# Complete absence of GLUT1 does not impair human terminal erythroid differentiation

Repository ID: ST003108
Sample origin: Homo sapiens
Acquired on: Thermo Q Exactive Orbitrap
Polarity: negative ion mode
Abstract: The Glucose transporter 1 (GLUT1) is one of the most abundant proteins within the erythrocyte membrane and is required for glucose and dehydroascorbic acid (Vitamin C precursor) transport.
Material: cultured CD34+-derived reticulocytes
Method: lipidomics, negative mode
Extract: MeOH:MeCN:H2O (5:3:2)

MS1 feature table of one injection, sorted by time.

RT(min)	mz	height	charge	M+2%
2.88	497.397	2.2e4	-	-
2.88	283.029	1.9e4	-	-
2.89	407.265	7.6e4	-	-
2.89	1019.520	6.0e4	-	-
2.89	470.261	5.9e4	1	-
2.89	943.569	5.4e4	-	-
2.89	393.278	4.7e4	-	-
2.89	437.375	3.8e4	-	-
2.89	900.598	3.7e4	-	-
2.89	189.861	3.1e4	-	-
2.89	857.521	2.7e4	-	-
2.89	194.905	2.6e4	-	-
2.90	144.865	1.6e5	-	-
2.90	329.288	1.3e5	1	-
2.90	918.608	1.3e5	1	-
2.90	146.862	1.1e5	-	-
2.90	467.287	8.5e4	-	-
2.90	945.573	8.3e4	-	-
2.90	461.222	7.0e4	-	-
2.90	225.926	6.7e4	-	-
2.90	329.161	6.5e4	-	-
2.90	163.839	6.1e4	-	-
2.90	197.906	6.1e4	-	-
2.90	481.332	5.3e4	-	-
2.90	173.081	5.0e4	-	-
2.90	450.245	4.2e4	-	-
2.90	403.307	3.5e4	-	-
2.90	567.298	3.3e4	-	-
2.90	194.853	3.2e4	-	-
2.90	168.835	3.1e4	-	-
2.90	170.887	2.7e4	-	-
2.90	315.181	2.7e4	-	-
2.90	185.910	2.5e4	-	-
2.90	1028.159	2.4e4	-	-
2.90	155.107	2.4e4	-	-
2.90	127.050	2.2e4	-	-
2.90	227.108	2.2e4	-	-
2.90	168.066	2.1e4	-	-
2.91	381.241	1.7e5	-	-
2.91	171.884	1.7e5	-	-
2.91	247.892	1.7e5	-	-
2.91	460.224	1.7e5	-	-
2.91	351.251	1.7e5	-	-
2.91	389.279	1.4e5	-	-
2.91	454.390	1.4e5	-	-
2.91	192.856	1.3e5	-	-
2.91	341.223	1.2e5	-	-
2.91	463.346	1.0e5	-	-
2.91	757.657	1.0e5	-	-
2.91	219.875	9.8e4	-	-
2.91	852.539	9.2e4	1	-
2.91	447.271	9.0e4	-	-
2.91	425.276	8.3e4	-	-
2.91	383.189	7.5e4	-	-
2.91	848.509	7.2e4	1	-
2.91	165.836	6.7e4	-	-
2.91	465.175	5.2e4	-	-
2.91	249.892	4.8e4	-	-
2.91	968.194	4.3e4	-	-
2.91	477.214	4.0e4	-	-
2.91	373.045	3.6e4	-	-
2.91	796.514	3.4e4	-	-
2.91	873.569	3.0e4	-	-
2.91	1158.172	3.0e4	-	-
2.91	247.899	3.0e4	-	-
2.91	249.149	3.0e4	-	-
2.91	221.129	2.9e4	-	-
2.91	199.901	2.7e4	-	-
2.91	551.468	2.7e4	-	-
2.91	816.539	2.7e4	-	-
2.91	158.081	2.6e4	-	-
2.91	395.353	2.5e4	-	-
2.91	141.091	2.2e4	-	-
2.91	195.855	2.1e4	-	-
2.91	157.061	2.1e4	-	-
2.91	172.829	2.0e4	-	-
2.92	1107.571	1.2e5	1	-
2.92	706.467	1.0e5	1	-
2.92	850.525	1.0e5	1	-
2.92	529.390	1.0e5	-	-
2.92	545.469	9.1e4	-	-
2.92	1031.622	6.8e4	-	-
2.92	818.556	5.5e4	-	-
2.92	182.081	5.3e4	-	-
2.92	226.145	4.3e4	-	-
2.92	408.268	3.5e4	-	-
2.92	984.569	3.5e4	-	-
2.92	220.873	3.1e4	-	-
2.92	257.150	2.7e4	-	-
2.92	187.133	2.6e4	-	-
2.92	220.996	2.5e4	-	-
2.92	519.297	2.5e4	-	-
2.92	153.091	2.3e4	-	-
2.93	824.509	1.1e5	-	-
2.93	415.216	4.5e4	-	-
2.93	992.574	3.5e4	-	-
2.93	391.286	2.8e4	-	-
2.93	770.498	2.7e4	-	-
2.94	826.525	1.1e5	1	-
2.94	431.353	2.6e4	-	-
2.94	802.560	5.9e4	-	-
2.94	812.544	1.9e4	-	-
2.95	383.353	4.2e4	-	-
2.95	1149.691	3.7e4	-	-
2.95	879.571	3.0e4	1	-
2.95	855.559	1.6e4	-	-
2.95	243.912	1.3e4	-	-
2.96	310.275	3.7e4	-	-
2.96	495.442	3.1e4	-	-
2.96	749.546	2.0e4	-	-
2.96	634.237	1.3e5	1	-
2.96	913.585	6.3e4	1	-
2.96	275.166	2.1e4	-	-
2.96	835.545	2.1e4	-	-
2.96	299.044	1.9e4	-	-
2.96	214.144	1.8e4	-	-
2.96	180.923	1.7e4	-	-
2.96	901.546	1.6e4	-	-
2.96	222.125	1.5e4	-	-
2.97	631.262	5.4e4	-	-
2.97	251.059	4.8e4	-	-
2.97	664.457	4.5e4	-	-
2.97	803.562	2.9e4	-	-
2.98	571.437	1.8e5	-	-
2.98	149.008	1.7e5	-	-
2.98	1091.578	1.5e5	1	-
2.98	694.467	1.4e5	1	-
2.98	607.422	1.1e5	1	-
2.98	574.269	1.0e5	1	-
2.98	967.572	8.3e4	1	47
2.98	746.169	8.1e4	1	46
2.98	1015.628	7.9e4	1	-
2.98	906.499	5.0e4	1	-
2.98	547.251	4.4e4	-	-
2.98	828.484	4.3e4	1	-
2.98	638.441	3.5e4	-	-
2.98	166.039	3.5e4	-	-
2.98	298.046	2.4e4	-	-
2.98	314.078	2.3e4	-	-
2.98	800.544	2.2e4	-	-
2.98	481.302	2.0e4	-	-
2.98	573.464	1.5e4	-	-
2.98	317.161	1.4e4	-	-
2.98	211.097	1.3e4	-	-
2.99	465.431	9.6e4	1	-
2.99	633.438	4.1e4	-	-
2.99	903.617	1.6e4	-	-
2.99	198.077	1.6e4	-	-
3.00	804.483	2.3e4	-	-
3.00	206.974	1.2e4	-	-
3.01	834.583	9.4e4	-	-
3.01	176.082	1.8e4	-	-
3.01	798.530	1.7e4	-	-
3.01	255.222	1.6e4	-	-
3.02	929.580	1.6e5	1	-
3.02	992.576	9.4e4	1	-
3.02	733.447	4.5e4	-	-
3.02	902.614	3.8e4	-	-
3.02	461.364	2.4e4	-	-
3.02	992.681	2.3e4	-	-
3.02	146.024	1.3e4	-	-
3.03	636.460	7.6e4	1	-
3.03	754.504	5.2e4	1	-
3.03	816.577	4.0e4	-	-
3.03	847.590	2.5e4	-	-
3.03	756.518	2.4e4	-	-
3.03	1089.563	2.0e4	-	-
3.03	179.082	1.7e4	-	-
3.03	315.181	1.5e4	-	-
3.04	876.481	4.0e4	-	-
3.04	939.476	2.4e4	-	-
3.04	752.487	1.5e4	-	-
3.04	1151.707	8.8e4	1	-
3.04	734.510	3.3e4	-	-
3.05	623.309	1.8e5	1	-
3.05	571.437	1.7e5	1	-
3.05	704.315	1.3e5	1	-
3.05	1050.617	8.0e4	1	-
3.05	780.483	7.3e4	1	-
3.05	657.496	4.6e4	-	-
3.05	835.589	3.8e4	-	-
3.05	852.481	3.1e4	-	-
3.05	443.247	2.4e4	-	-
3.05	210.931	1.4e4	-	-
3.06	650.478	4.8e4	-	-
3.06	846.587	4.3e4	-	-
3.06	780.519	3.9e4	1	-
3.06	778.504	3.1e4	1	-
3.06	844.571	1.9e4	-	-
3.06	305.023	1.6e4	-	-
3.07	391.306	4.1e4	-	-
3.07	391.317	3.3e4	-	-
3.07	701.286	2.6e4	-	-
3.07	445.354	2.2e4	-	-
3.07	818.591	1.8e4	-	-
3.07	201.076	1.3e4	-	-
3.08	856.571	4.2e4	-	-
3.08	227.989	2.1e4	-	-
3.08	191.857	2.0e4	-	-
3.09	819.523	5.8e4	-	-
3.09	211.946	5.6e4	-	-
3.09	210.949	5.3e4	-	-
3.09	375.294	4.4e4	-	-
3.09	977.583	3.6e4	-	-
3.09	782.533	3.4e4	-	-
3.09	183.004	2.8e4	-	-
3.09	762.509	2.6e4	-	-
3.09	738.508	2.5e4	-	-
3.09	222.952	1.9e4	-	-
3.09	215.165	1.8e4	-	-
3.10	455.248	1.8e5	1	-
3.10	961.605	1.7e5	1	-
3.10	820.188	1.6e5	1	-
3.10	777.576	1.4e5	1	-
3.10	881.519	1.0e5	1	-
3.10	580.339	9.9e4	-	-
3.10	859.589	8.5e4	-	-
3.10	764.524	4.7e4	1	-
3.10	757.550	4.3e4	-	-
3.10	594.123	2.8e4	-	-
3.10	863.577	2.8e4	-	-
3.10	215.128	2.2e4	-	-
3.10	932.597	2.2e4	-	-
3.10	174.933	1.7e4	-	-
3.12	250.145	1.4e5	-	-
3.12	668.472	1.3e5	-	-
3.12	947.587	2.6e4	-	-
3.12	238.948	2.3e4	-	-
3.12	876.147	2.1e4	-	-
3.12	313.239	2.0e4	-	-
3.12	223.020	1.8e4	-	-
3.12	160.978	1.8e4	-	-
3.13	461.364	1.6e5	-	-
3.13	985.605	1.4e5	1	-
3.13	1125.688	1.1e5	1	-
3.13	758.499	8.9e4	-	-
3.13	917.491	3.7e4	-	-
3.13	1010.585	2.8e4	-	-
3.13	131.070	2.1e4	-	-
3.13	316.979	2.0e4	-	-
3.13	209.154	1.7e4	-	-
3.13	573.464	1.7e5	-	-
3.13	775.561	9.8e4	1	-
3.13	893.492	9.7e4	1	-
3.13	862.612	8.2e4	-	-
3.13	636.460	7.6e4	1	-
3.13	1048.600	7.2e4	1	-
3.13	666.473	4.1e4	-	-
3.14	1113.689	5.1e4	1	-
3.14	886.546	3.1e4	-	-
3.15	858.586	1.6e5	-	-
3.15	507.478	1.2e5	1	-
3.15	719.535	1.1e5	1	-
3.15	955.595	8.1e4	1	-
3.15	363.327	6.4e4	-	-
3.15	1198.706	5.5e4	-	-
3.15	925.456	4.3e4	1	-
3.15	791.509	4.2e4	-	-
3.15	1135.710	3.9e4	-	-
3.15	924.453	3.6e4	-	-
3.15	821.504	2.8e4	-	-
3.15	217.108	2.1e4	-	-
3.15	1159.169	2.1e4	-	-
3.15	155.865	2.0e4	-	-
3.16	664.491	6.1e4	-	-
3.16	818.528	5.1e4	-	-
3.16	845.508	4.8e4	-	-
3.16	820.510	2.9e4	-	-
3.16	255.228	2.8e4	-	-
3.16	154.050	1.7e4	-	-
3.17	957.609	7.3e4	-	-
3.17	605.377	6.9e4	-	-
3.17	871.536	6.1e4	-	-
3.17	772.517	2.9e4	-	-
3.17	283.228	1.8e4	-	-
3.17	644.472	1.7e5	1	-
3.17	863.619	3.1e4	-	-
3.17	153.868	2.6e4	-	-
3.17	263.950	2.4e4	-	-
3.17	157.050	1.8e4	-	-
3.17	313.166	1.8e4	-	-
3.19	745.551	1.5e5	1	-
3.19	670.488	1.4e5	1	-
3.19	646.489	1.0e5	-	-
3.19	844.543	8.2e4	1	-
3.19	822.530	7.8e4	1	-
3.19	936.529	5.4e4	1	99
3.19	935.529	3.7e4	-	-
3.19	510.365	2.4e4	-	-
3.19	969.610	1.3e5	1	-
3.19	909.550	9.8e4	1	-
3.19	571.241	4.8e4	-	-
3.19	719.467	2.6e4	-	-
3.20	894.207	1.8e5	1	-
3.20	919.508	1.3e5	-	-
3.20	695.465	1.2e5	1	-
3.20	951.472	1.2e5	1	-
3.20	701.286	1.2e5	1	31
3.20	240.058	8.0e4	-	-
3.20	1367.750	7.0e4	1	-
3.20	241.056	6.9e4	-	-
3.20	229.108	2.6e4	-	-
3.21	1286.757	1.3e5	1	-
3.21	367.358	1.3e5	-	-
3.21	1034.620	1.2e5	-	-
3.21	447.327	1.2e5	-	-
3.21	614.359	9.6e4	1	-
3.21	950.472	7.9e4	-	-
3.21	967.550	6.9e4	-	-
3.21	721.481	6.0e4	1	-
3.21	298.047	3.3e4	-	-
3.21	523.510	2.7e4	-	-
3.21	168.066	2.6e4	-	-
3.21	179.070	2.3e4	-	-
3.21	437.208	2.3e4	-	-
3.22	673.527	1.6e5	1	-
3.22	848.486	1.5e5	-	-
3.22	136.890	1.3e5	-	-
3.22	645.260	1.3e5	-	-
3.22	912.573	1.3e5	-	-
3.22	908.498	1.2e5	-	-
3.22	723.522	1.1e5	-	-
3.22	911.566	1.0e5	-	-
3.22	892.519	1.0e5	-	-
3.22	734.479	9.2e4	-	-
3.22	779.594	6.1e4	-	-
3.22	371.066	5.4e4	-	-
3.22	135.893	5.3e4	-	-
3.22	635.563	3.9e4	-	-
3.22	168.988	3.4e4	-	-
3.22	197.118	2.8e4	-	-
3.22	236.992	2.8e4	-	-
3.23	697.481	1.1e5	-	-
3.23	791.519	9.4e4	1	-
3.23	777.578	8.7e4	-	-
3.23	723.496	7.9e4	-	-
3.23	921.522	7.6e4	-	-
3.23	1117.700	7.5e4	-	-
3.23	953.483	6.7e4	-	-
3.23	539.326	3.5e4	-	-
3.25	381.374	7.7e4	-	-
3.25	515.214	7.3e4	-	-
3.26	896.564	1.2e5	-	-
3.26	800.545	9.0e4	-	-
3.26	579.536	7.9e4	1	-
3.26	589.233	5.2e4	-	-
3.27	718.482	1.2e5	-	-
3.27	706.482	6.9e4	-	-
3.27	914.589	6.2e4	-	-
3.27	155.070	3.8e4	-	-
3.29	796.550	1.0e5	-	-
3.29	673.481	7.9e4	-	-
3.29	511.359	4.1e4	-	-
3.30	844.511	1.7e5	-	-
3.30	852.575	1.4e5	-	-
3.30	776.548	9.5e4	-	-
3.30	520.392	5.0e4	-	-
3.31	290.969	1.7e5	-	-
3.31	365.164	1.0e5	-	-
3.31	1017.536	9.5e4	-	-
3.31	757.294	7.1e4	-	-
3.31	165.018	6.9e4	-	-
3.31	982.588	6.8e4	-	-
3.31	925.552	6.8e4	-	-
3.31	339.290	6.5e4	-	-
3.31	967.196	6.2e4	-	-
3.31	329.161	5.9e4	-	-
3.31	171.065	5.0e4	-	-
3.31	243.160	4.8e4	-	-
3.31	153.867	4.0e4	-	-
3.32	279.233	1.7e5	-	-
3.32	208.950	1.3e5	-	-
3.32	215.092	1.0e5	-	-
3.32	1205.750	1.0e5	1	-
3.32	312.005	9.3e4	-	-
3.32	726.504	9.2e4	-	-
3.32	381.337	9.0e4	-	-
3.32	173.045	7.9e4	-	-
3.32	698.484	6.5e4	-	-
3.32	625.399	6.5e4	-	-
3.32	756.555	6.5e4	-	-
3.32	465.431	6.2e4	-	-
3.32	240.969	5.6e4	-	-
3.32	411.348	5.2e4	-	-
3.32	199.097	5.1e4	-	-
3.32	144.065	4.5e4	-	-
3.32	226.994	3.9e4	-	-
3.34	696.497	1.2e5	-	-
3.34	467.410	9.6e4	-	-
3.34	743.140	9.4e4	1	-
3.34	223.145	6.1e4	-	-
3.34	965.197	6.1e4	-	-
3.34	273.979	5.9e4	-	-
3.34	257.139	5.7e4	-	-
3.34	299.150	4.3e4	-	-
3.34	461.349	4.1e4	-	-
3.35	409.405	1.7e5	-	-
3.35	948.593	1.3e5	-	-
3.35	621.582	1.0e5	-	-
3.35	1018.546	1.0e5	-	-
